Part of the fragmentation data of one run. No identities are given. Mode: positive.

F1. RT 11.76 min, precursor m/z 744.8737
149.9037,15
158.9648,17
200.9539,28
216.9244,12
221.1156,11
226.9494,14
229.9621,17
267.1190,16
268.9272,13
270.9709,11
333.9549,12
336.9254,100
362.9212,21
402.9550,15
404.9178,69
405.9166,12
430.9147,25
430.9451,16
469.9322,12
471.9227,15
472.9041,94
473.8964,14
474.8976,12
474.9305,13
476.1301,16
487.9229,18
537.9393,15
540.8839,16
563.2011,15
607.3293,16
608.8845,29
680.8495,11
684.6769,16
709.3724,20
742.6649,11
743.2069,18

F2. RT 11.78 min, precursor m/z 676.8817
129.9884,10
158.9633,12
161.1496,9
175.9512,10
200.9514,100
226.9586,21
227.0102,11
243.9386,10
265.9572,11
268.9395,15
268.9623,11
270.9812,10
277.1740,11
294.9581,18
310.9148,13
311.0025,11
311.9333,27
326.8995,14
336.9280,29
395.1537,13
403.2014,12
404.9200,10
404.9353,18
406.8342,13
420.8948,10
430.9187,12
447.8861,11
452.9376,12
471.3032,12
516.4346,12
529.2032,11
539.3880,10
542.3734,10
543.4214,14
673.4985,12
674.5887,11

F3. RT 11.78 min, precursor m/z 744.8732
158.9613,35
175.0363,12
193.0889,14
200.9520,100
218.9245,13
226.9499,45
248.1717,10
265.9614,28
268.9635,18
269.9326,13
294.9385,11
310.9254,12
329.2282,13
336.9260,80
337.9249,12
362.9334,14
379.9142,14
385.2393,12
402.8219,11
404.9121,24
416.8624,11
429.0138,15
437.1978,13
447.8945,13
465.8879,14
472.8925,35
498.9001,11
499.9119,10
519.1473,10
566.8988,14
588.8177,11
650.8684,10
668.6318,11
677.4503,10
741.6719,10
742.5049,10

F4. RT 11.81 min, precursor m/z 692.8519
135.0045,14
158.9606,35
190.9947,18
200.9522,28
216.9216,53
218.9234,14
226.9485,100
227.1501,14
228.9594,10
270.9753,13
284.9161,17
285.9450,12
294.9355,18
298.9107,20
320.2359,11
336.9353,28
337.9355,11
352.1787,13
352.8997,23
353.0420,16
353.9138,15
354.8904,30
362.9269,14
404.9192,13
420.8826,11
430.9058,12
434.8851,15
446.8863,16
469.9107,13
473.9358,15
482.1160,14
540.8840,13
541.8934,11
566.9103,11
592.8065,18
689.4237,13

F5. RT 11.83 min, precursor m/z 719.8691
107.9689,29
158.9664,16
183.0646,16
200.9504,20
214.0982,22
226.9509,100
243.9449,46
245.9753,14
270.9860,14
294.9377,21
310.9178,26
312.9600,14
336.9349,19
357.2485,21
379.9193,23
381.1053,20
405.3175,14
421.0738,17
421.8991,14
430.1309,14
430.8907,15
430.9223,19
446.9100,14
447.1065,15
472.8993,14
514.8926,15
515.8879,14
521.8388,16
532.8575,16
554.4994,18
621.8859,14
648.5525,15
651.8730,15
661.4352,15
717.4528,15
717.6021,16

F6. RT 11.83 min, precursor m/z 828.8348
90.9753,14
137.0942,15
158.9615,16
216.9272,17
226.9505,100
227.9554,18
242.9299,16
294.9475,19
297.2280,19
352.9029,16
362.9194,13
367.1288,13
404.9170,28
408.9477,17
420.8841,18
422.8830,13
430.9048,21
431.9075,14
488.8773,13
489.8964,16
490.8880,22
498.8945,18
502.8834,13
556.8752,21
557.8540,25
566.9120,18
582.8706,14
622.9037,16
624.8447,23
625.8599,14
627.8757,13
692.8417,35
694.8450,13
697.5020,15
760.8092,24
826.7859,15

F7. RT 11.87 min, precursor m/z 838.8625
90.9763,12
150.1279,7
158.9640,8
173.0834,10
226.9531,100
240.1557,7
252.0248,7
265.9655,7
266.9629,8
268.9305,9
294.9319,15
336.9365,9
348.8542,11
352.8878,8
356.8919,9
362.9267,70
379.9193,7
399.8967,8
404.3425,9
404.9029,12
430.6986,9
430.9180,66
431.9133,41
431.9431,10
437.1992,7
464.3614,8
498.9067,26
543.4509,9
566.8989,25
583.2173,8
611.8302,7
634.8798,12
700.6626,7
721.8502,9
774.8256,9
781.6267,7

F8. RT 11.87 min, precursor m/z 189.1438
107.0862,9
109.0247,11
117.0686,8
119.0680,12
120.0853,6
121.0907,9
133.0724,9
134.0960,100
135.1037,14
145.0826,4
148.1133,11
149.1198,91
150.1186,11
159.0979,12
160.1168,17
162.1268,8
164.9953,14
171.0944,11
174.1285,10
175.1211,9
186.1074,10
189.1442,8

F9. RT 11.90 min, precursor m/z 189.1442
93.0701,11
105.0590,9
106.0642,10
106.9071,8
119.0407,3
134.0972,100
135.1013,8
144.0706,8
145.0860,7
147.0784,4
148.1111,8
149.1201,48
150.1229,26
159.0921,10
160.1188,9
172.1133,9
174.1110,16
175.0948,8
185.1068,5

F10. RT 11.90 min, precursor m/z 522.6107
107.9632,100
135.0033,80
158.9671,61
159.9724,59
197.9762,43
205.0416,70
208.9011,57
226.9450,100
270.3114,62
273.1144,72
278.1299,67
289.2142,81
331.0191,62
333.7803,72
337.1594,46
337.9235,78
379.2484,51
385.1740,68
385.2053,55
385.2365,62
435.6940,29
437.9193,58
438.4109,38
440.8395,33
459.3615,26
477.2380,46
483.2961,39
504.5027,38
515.1074,45
516.3400,38
517.7621,39
520.3375,48
520.5192,29
520.5646,35

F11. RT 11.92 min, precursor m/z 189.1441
107.0714,12
117.0694,11
118.0652,12
119.0708,12
132.0798,15
133.0916,14
134.0965,100
135.0962,33
144.0787,15
145.0862,4
146.0944,11
146.8390,4
148.1103,7
149.1209,56
150.1152,10
150.1348,9
154.0593,9
159.0903,14
162.1288,9
173.1072,10
174.1158,12
175.0811,8
175.1232,5
189.1472,11

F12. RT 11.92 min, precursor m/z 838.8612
135.0052,7
158.9646,11
169.0922,8
173.0828,10
191.0258,6
200.9521,8
219.9209,7
226.9518,100
227.9557,8
261.0798,6
293.0981,8
294.9374,17
362.9271,56
363.9337,16
395.8977,8
413.9337,6
421.9120,6
430.9159,49
431.8627,6
431.9151,12
438.8805,8
461.3071,8
492.3449,8
493.0605,7
498.9027,25
499.9118,7
504.9839,7
566.8734,12
566.9056,13
567.0740,6
567.9132,8
666.8470,6
702.8620,8
709.8777,7
740.5699,7
777.8506,7

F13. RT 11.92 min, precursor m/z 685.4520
158.9660,63
198.9485,38
200.9550,100
216.9219,71
218.9244,48
226.9542,53
243.9510,36
265.9632,38
278.0559,39
294.9477,28
298.9224,35
307.1085,32
334.8709,44
336.9354,42
344.2221,37
345.2234,25
362.9240,26
363.1401,26
366.8853,48
383.1444,38
391.0066,37
397.2372,43
409.1173,33
410.8573,48
424.2412,34
472.9057,47
482.3368,26
502.8752,30
515.8241,28
585.5054,53
614.4942,27
620.5079,31
663.8696,28
683.3838,27
683.6323,33
683.6804,27

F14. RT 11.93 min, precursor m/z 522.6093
123.0384,61
150.1226,25
158.9639,63
163.9381,76
200.9465,52
225.1041,54
281.1308,42
291.1491,52
295.1460,51
319.1129,42
326.8779,27
352.9128,29
375.2580,46
386.2007,43
387.1830,100
393.2214,79
465.2609,44
482.4111,38
499.3468,38
516.5612,25
519.3149,80
520.5988,43

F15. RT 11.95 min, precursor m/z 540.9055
67.0240,5
132.9869,9
135.0050,13
139.0774,8
158.9603,26
200.9514,100
201.8529,5
201.9547,9
215.0311,13
226.9529,6
251.0988,11
263.1222,10
265.9578,11
268.9554,8
270.9912,10
282.2761,11
283.3069,16
336.9276,9
340.9029,9
365.1677,5
381.1443,12
385.2778,10
417.2357,10
424.7737,5
436.9392,4
471.3359,9
497.1694,8
537.6138,8
538.3985,6
538.5786,5
539.3271,9

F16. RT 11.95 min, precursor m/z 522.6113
176.1067,75
178.1542,87
200.9519,57
249.9459,67
252.8742,48
252.9565,63
273.9195,84
292.1173,73
301.2042,60
317.0858,51
385.1645,67
386.1650,52
386.2041,43
387.1708,43
387.2530,67
387.3039,84
391.0848,49
431.2792,29
457.1866,63
474.2971,100
518.5390,51
519.3823,29
520.2172,41
520.3488,54
520.4305,27
520.5666,56

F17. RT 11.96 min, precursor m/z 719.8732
107.9633,37
124.0492,23
158.9647,22
197.9753,16
201.9518,15
226.9516,100
227.9509,17
242.9601,23
243.9383,20
260.2056,21
287.9113,17
295.1525,23
311.0161,27
311.9346,42
312.9601,18
362.9219,33
363.2686,22
368.9080,18
373.3516,18
378.9018,17
378.9289,22
394.2911,20
399.0952,20
404.9088,28
421.2863,16
450.2682,18
482.8827,16
496.2646,17
496.4863,17
532.8622,26
578.8157,18
585.4950,17
625.8926,22
663.4474,29
664.4526,21
666.8154,16

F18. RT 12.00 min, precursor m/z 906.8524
90.9770,14
158.9626,14
175.0330,16
200.9599,12
216.9239,21
226.9493,43
240.2003,15
241.2007,15
242.1691,17
246.1245,12
246.1839,17
249.1530,15
270.9657,17
294.9308,23
322.9235,14
336.9216,14
362.9299,72
363.9356,16
393.9069,12
430.8195,16
430.9093,100
431.9189,14
498.9046,24
499.9121,12
517.8854,14
566.8825,32
567.8969,13
586.4137,16
601.2049,13
634.8698,30
685.4435,14
686.4417,21
687.4296,16
687.8993,13
704.9259,15
719.8627,14

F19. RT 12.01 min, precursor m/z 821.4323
90.9732,9
134.9977,9
150.1244,10
156.1134,12
156.1457,10
156.9974,10
157.0921,9
158.9685,11
161.1136,10
219.9820,9
226.9487,25
295.9352,10
311.9180,9
336.9195,9
341.0490,10
344.8710,9
347.1922,10
362.9262,9
381.3143,9
404.9056,9
411.1915,9
441.2794,9
447.8928,10
462.9097,10
474.9333,10
480.2044,10
574.2269,13
655.8206,10
676.8210,10
685.4344,100
685.5576,10
686.4374,28
687.4175,15
687.4840,11
718.8485,10
741.7917,9

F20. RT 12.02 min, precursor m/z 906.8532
158.9672,16
190.9401,12
200.9488,14
226.9514,32
227.9497,11
240.2005,12
241.2040,11
242.2003,14
243.2080,14
243.9384,13
246.2122,12
247.1187,11
294.9398,11
324.2736,15
362.9270,70
378.9168,9
379.9170,12
380.9350,11
411.2404,10
429.3012,13
430.9099,100
432.8340,12
496.8759,13
498.9062,51
499.1187,10
502.8759,10
560.8246,10
566.8930,30
608.8814,12
634.8594,10
635.9078,12
662.8683,10
685.4177,10
703.8439,9
734.8814,10
828.8005,12

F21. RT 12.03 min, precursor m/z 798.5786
121.0875,9
134.0952,9
135.1019,9
136.1113,100
137.1116,8
184.0669,7
200.1315,12
203.0192,9
226.9516,19
264.1268,8
284.9033,7
336.9230,22
343.0738,8
352.9054,10
362.9306,10
375.9320,8
378.8858,7
389.0326,9
392.9008,9
420.8943,10
430.8984,8
459.9007,9
488.8591,9
511.9114,8
562.8152,8
573.3074,8
582.8439,8
608.8323,7
660.7999,8
676.8683,10
685.4160,7
685.8555,9
686.4445,8
686.5436,7
728.0027,9
760.8577,8

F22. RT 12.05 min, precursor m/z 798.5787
135.0004,11
136.1103,100
158.9653,28
200.9548,12
216.9204,10
226.9491,12
243.9433,11
248.8773,8
265.9709,12
266.9649,15
276.9252,10
285.9259,10
294.9440,10
322.8994,10
323.9266,11
352.8862,10
363.9177,10
365.1678,14
388.0838,10
394.8803,9
401.9312,9
404.9171,9
420.8943,10
433.1784,11
454.8705,10
462.8778,9
474.9215,11
527.8803,9
540.8859,13
556.8641,10
558.8337,9
570.8759,14
685.4305,9
686.4429,9
701.2444,8
761.8474,11

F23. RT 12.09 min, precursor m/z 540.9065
130.9909,13
132.9847,7
135.0049,34
150.1225,10
158.9631,17
161.0156,8
197.1140,10
198.9708,11
200.9523,100
201.0536,12
202.9573,11
210.8407,10
226.9497,22
242.0398,9
243.9477,9
249.1350,5
254.1388,13
262.8868,14
265.9645,8
268.9393,12
277.2135,9
311.2937,11
399.2069,9
402.8536,8
409.9266,10
428.3336,6
469.3736,9
470.3227,8
479.2993,6
510.4951,5
514.3785,8
538.3020,9
539.2490,7
539.3091,5

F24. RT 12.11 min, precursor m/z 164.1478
91.0528,4
92.0498,5
94.0667,5
106.0706,4
107.0759,4
111.1087,3
117.0538,5
120.0812,28
121.0893,24
122.0916,5
131.0692,3
132.0805,5
133.0957,4
134.0963,70
135.1040,100
136.1075,5
146.0953,4
147.0932,4
148.1124,28
149.1200,21
149.1447,5
150.1600,4
152.8448,2
164.1446,27

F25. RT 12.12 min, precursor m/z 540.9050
129.9867,13
132.9896,9
135.0014,23
147.0039,10
158.9596,12
200.1050,8
200.9533,100
203.0379,12
204.0032,4
226.9486,18
238.0083,3
245.1474,9
261.1006,7
268.9376,7
270.9846,8
282.3182,5
300.3192,11
331.8531,11
362.9336,5
408.8982,6
410.2112,9
450.0518,12
495.4127,5
538.6100,11
539.3354,5

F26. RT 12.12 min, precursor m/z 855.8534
90.9779,18
158.9635,18
189.1364,20
226.9518,100
241.1473,15
243.9427,20
244.9356,15
244.9729,15
291.0149,18
308.1503,17
313.0255,20
349.6658,15
352.8923,15
362.9318,32
378.9102,24
379.9190,26
386.0660,15
430.9158,36
446.9072,29
446.9876,16
447.8981,27
462.8883,15
488.8872,15
495.2266,17
514.8937,15
514.9640,17
566.8815,21
570.8607,16
583.8795,19
605.9140,19
616.9421,15
644.8388,15
651.8826,15
652.8536,17
797.6619,17
853.5201,16

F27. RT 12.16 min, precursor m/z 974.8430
129.9879,20
158.9637,13
176.9339,15
216.9129,14
226.9496,79
226.9956,13
227.9563,21
231.9626,12
270.9919,14
294.9302,31
294.9517,13
295.1414,14
302.9433,13
362.9236,29
363.9204,14
413.2765,19
430.9099,40
431.9189,13
437.8704,13
498.8990,44
499.9143,16
537.8800,19
562.8995,13
563.8254,19
566.8903,100
567.8995,15
570.8410,16
603.9259,17
631.9850,13
634.8704,48
676.8599,16
702.8730,24
768.8430,18
802.8170,14
835.5740,14
906.8257,13

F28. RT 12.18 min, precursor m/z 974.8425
159.9694,15
200.9494,16
221.1267,16
226.9493,78
270.9766,32
294.9483,14
336.9338,14
362.9272,16
363.9295,17
395.9096,14
413.2579,17
430.9089,100
431.9272,16
488.8758,14
498.9040,64
499.8941,17
548.7650,14
566.8973,24
566.9983,13
588.8571,17
634.8752,26
641.8470,13
656.8071,14
702.8683,40
708.8389,14
720.8217,21
725.7673,14
770.8697,25
771.8510,19
788.5276,13
789.8135,14
796.8878,14
834.2318,14
838.9175,13
873.2483,16
972.7841,17

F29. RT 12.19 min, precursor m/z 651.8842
107.9691,12
146.9717,12
158.9587,22
169.0482,11
174.9531,16
216.9267,10
226.9515,100
227.9618,10
242.9252,15
243.9381,26
258.9266,9
265.9679,11
277.1375,10
281.1375,10
294.9420,17
311.9157,9
313.9224,8
324.1455,13
335.0421,17
336.9099,15
336.9362,14
349.1654,11
353.0998,13
365.2937,11
379.9390,15
395.9136,11
397.2175,8
416.2409,14
452.1882,9
472.8945,15
501.3234,13
517.2943,12
570.8671,9
583.4270,10
604.8972,15
650.3049,11

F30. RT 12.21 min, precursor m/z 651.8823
128.9563,17
158.9635,40
189.0184,13
200.9543,10
226.9521,100
227.9536,13
242.9251,30
243.9425,24
244.1913,8
248.8786,14
265.9624,13
268.9438,11
275.0453,12
280.1484,12
294.9402,30
298.9202,17
300.9157,10
311.0564,11
329.1464,8
336.9258,12
339.6638,12
362.2282,15
362.9230,9
378.9081,11
378.9387,14
379.0937,11
382.2972,10
385.1822,17
390.3120,9
404.9177,16
430.9261,9
437.3202,9
464.2374,15
515.7538,13
587.4549,14
649.5870,18

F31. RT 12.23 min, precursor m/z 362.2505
90.9774,26
95.0850,17
109.0947,25
123.0801,88
125.0953,24
127.1134,28
133.1039,21
135.0882,22
137.0988,15
158.9645,100
159.9666,20
173.0929,14
179.1381,73
181.2032,20
194.1575,16
217.2781,13
218.1502,22
226.9527,24
228.9570,13
230.0589,9
231.0547,17
232.0544,42
233.0495,11
240.0501,33
241.0620,37
242.8886,10
289.2432,24
303.1968,14
305.2587,7
307.2289,12
346.1441,15

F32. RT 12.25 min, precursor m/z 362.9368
90.9733,27
97.0585,10
109.0644,51
121.1002,14
123.0781,62
125.0990,14
136.0815,13
137.0933,13
141.1283,16
145.1042,17
147.1129,12
149.1330,15
151.1228,12
158.9656,100
164.1178,17
179.1389,21
218.0461,18
226.9480,25
230.0598,25
231.0563,28
232.0515,27
233.1879,10
240.0591,13
255.0768,15
261.0167,12
271.0727,13
290.2340,12
307.1165,16
307.2317,18
324.7236,12
329.1749,13
331.2459,13
346.2050,13
350.1823,11
361.1565,11
361.2700,12

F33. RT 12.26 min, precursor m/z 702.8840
134.9995,3
148.0437,4
148.9678,5
158.9614,17
161.1887,4
172.0983,5
200.9562,5
216.9227,5
226.9498,100
227.9509,4
238.8963,4
263.1463,4
270.9777,4
294.9388,18
295.9296,4
298.0261,4
298.9613,5
306.8933,4
331.2254,4
362.9221,26
363.9341,3
365.8958,5
420.8873,4
430.9040,10
439.8615,5
440.1245,4
440.8680,5
488.8718,4
502.8578,4
549.5021,4
579.8944,4
586.8354,4
635.4745,5
641.6149,6
650.8632,4
699.9911,5

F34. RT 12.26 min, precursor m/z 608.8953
129.9828,13
134.0162,13
134.9972,10
158.9627,9
174.9559,15
200.9505,100
201.9521,16
216.9249,14
218.9168,12
226.9530,26
242.9282,19
243.9430,12
268.9437,10
268.9993,16
270.9711,12
306.9282,13
329.2508,8
330.8801,12
336.9206,22
358.1447,9
362.9135,13
379.9072,19
393.3091,14
410.8549,12
418.3760,6
449.9148,7
471.2216,10
535.1995,9
606.4318,13
607.2734,9

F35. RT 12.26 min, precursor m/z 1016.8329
158.9654,23
226.9544,100
244.9229,22
265.9560,27
298.9613,28
323.0187,21
336.9327,24
362.9413,24
363.9303,30
430.9120,23
453.9425,21
472.9037,20
498.8745,18
498.9098,30
515.8652,23
540.9033,21
564.8348,31
566.9321,32
608.8729,27
624.8505,22
674.1027,30
676.8026,32
676.8568,22
680.8367,25
730.7561,24
743.5784,20
744.8420,24
770.8776,19
815.9152,20
879.2916,25
879.8110,20
880.8351,34
896.7809,23
921.8901,23
969.8734,21
982.8204,25

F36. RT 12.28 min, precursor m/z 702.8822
158.9633,8
197.0745,5
197.9779,5
200.9517,3
200.9714,6
216.9224,5
226.9508,100
227.9522,4
228.9569,4
252.9594,3
254.1161,3
294.9367,19
295.9356,5
320.3292,3
334.1712,3
352.9717,3
353.9146,4
362.9257,26
363.9247,3
364.3197,3
366.9073,5
430.3245,3
430.9086,14
436.8805,3
447.8933,4
472.8872,4
498.8867,4
498.9321,4
519.8535,3
556.7694,3
567.2907,3
572.8407,4
593.8404,3
600.9568,3
641.6235,3
642.6372,4

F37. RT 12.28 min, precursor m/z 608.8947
135.0013,10
158.9668,13
174.9569,12
189.1486,5
195.0069,9
197.9779,11
200.9512,100
201.9545,11
221.0818,11
226.9499,13
227.9552,10
243.9444,11
265.9607,11
271.0054,7
294.9357,11
317.0287,10
321.2667,9
329.2454,8
335.1907,6
336.2956,11
336.9259,20
337.9180,9
342.8675,8
358.9041,6
362.9307,8
363.2076,10
367.1628,9
418.8507,8
423.1997,8
442.1668,8
447.8891,8
454.8614,9
522.5887,12
524.8615,8
534.8480,13
590.3682,9

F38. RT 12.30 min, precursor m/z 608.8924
159.9702,13
200.9517,100
216.9219,15
226.9485,13
227.9630,14
235.1340,16
251.1288,13
265.9688,10
266.9655,17
268.9420,15
268.9684,16
270.9874,11
287.0798,11
294.9391,29
334.9601,13
336.9271,51
337.9236,14
338.9316,15
349.2267,11
366.9026,14
404.9189,36
405.9215,15
430.9238,15
434.8770,16
437.1876,13
472.8976,19
473.9189,11
476.1484,11
513.9212,12
516.8962,10
519.1227,12
537.2575,11
540.9265,13
547.4772,11
605.3752,16
606.4025,19

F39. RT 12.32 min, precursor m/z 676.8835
129.8459,25
129.9820,14
135.0036,12
146.0928,14
155.0371,17
158.9596,12
172.1133,13
200.9538,100
207.1358,17
216.9361,12
226.9519,38
242.9208,14
261.1385,14
265.9668,12
268.9454,13
270.9838,26
294.9760,14
305.1455,13
323.0545,14
329.1930,11
336.9280,49
337.9326,21
343.8762,12
348.1074,12
362.9310,12
401.0117,14
401.9528,12
406.9277,14
430.9138,15
437.8735,12
446.9024,11
447.8790,15
474.9539,18
516.9202,13
635.1304,15
674.5287,15

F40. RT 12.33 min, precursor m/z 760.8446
134.9963,13
158.9669,14
200.9564,19
216.9223,19
218.9228,18
226.9536,100
227.9534,11
252.8785,15
265.9644,15
268.9522,15
271.1380,12
284.9107,21
294.9413,17
311.9237,13
322.3431,16
337.9345,21
352.8993,13
354.8970,17
355.2319,12
362.9258,38
363.2778,11
369.2040,12
391.1968,11
394.3008,12
404.9081,13
417.9289,11
421.9092,15
430.9180,12
447.9127,12
473.9048,13
544.8668,11
546.8383,11
551.4460,14
651.8557,12
699.6303,11
736.8022,15

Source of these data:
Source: Acropora yongei
Mass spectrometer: maXis
Run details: method: C18 UPLC, positive ESI, maXis Q-TOF; material: coral tissue extract; extract: 70% methanol
Study: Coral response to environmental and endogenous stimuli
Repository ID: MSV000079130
